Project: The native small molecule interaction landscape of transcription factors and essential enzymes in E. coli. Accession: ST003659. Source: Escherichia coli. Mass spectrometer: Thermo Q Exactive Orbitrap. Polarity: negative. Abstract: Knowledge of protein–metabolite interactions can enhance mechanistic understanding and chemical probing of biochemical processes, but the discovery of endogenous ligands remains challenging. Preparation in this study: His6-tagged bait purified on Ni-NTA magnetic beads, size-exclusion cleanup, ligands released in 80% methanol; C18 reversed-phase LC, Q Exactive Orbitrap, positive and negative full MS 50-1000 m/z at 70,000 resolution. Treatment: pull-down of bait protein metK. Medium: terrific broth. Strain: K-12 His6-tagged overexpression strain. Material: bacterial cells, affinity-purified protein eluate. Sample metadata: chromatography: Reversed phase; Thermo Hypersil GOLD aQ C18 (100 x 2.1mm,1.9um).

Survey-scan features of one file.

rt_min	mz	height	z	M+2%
9.01	613.289	1.6e5	-	-
9.01	445.241	1.4e5	-	-
9.01	311.113	1.3e5	-	-
9.03	453.270	9.9e5	-	-
9.03	477.325	6.7e5	1	-
9.03	793.568	4.0e5	1	41
9.03	501.229	3.4e5	-	-
9.03	481.302	2.7e5	-	-
9.03	379.268	2.3e5	-	-
9.03	385.295	2.1e5	-	-
9.03	433.245	1.8e5	-	-
9.03	470.260	1.4e5	-	-
9.03	227.055	1.3e5	-	-
9.05	265.031	1.9e5	-	-
9.05	355.176	1.3e5	-	-
9.11	511.257	8.6e5	-	-
9.11	250.144	3.2e5	-	-
9.11	525.328	2.5e5	-	-
9.11	283.082	1.4e5	-	-
9.11	451.037	1.3e5	-	-
9.11	257.066	1.3e5	-	-
9.11	299.186	1.2e5	-	-
9.11	429.212	1.2e5	-	-
9.13	140.985	9.2e5	-	-
9.21	248.080	1.2e5	-	-
9.22	451.542	1.2e5	-	-
9.24	401.181	1.3e5	-	-
9.24	185.100	1.2e5	-	-
9.34	302.985	1.4e5	-	-
9.36	435.260	7.6e5	1	-
9.36	512.259	2.7e5	-	-
9.36	311.150	1.6e5	-	-
9.36	425.231	1.6e5	-	-
9.36	673.442	1.2e5	-	-
9.36	535.349	1.2e5	-	-
9.36	528.247	1.2e5	-	-
9.36	216.095	1.2e5	-	-
9.36	467.285	1.2e5	-	-
9.38	265.035	2.1e5	-	-
9.38	451.041	1.6e5	-	-
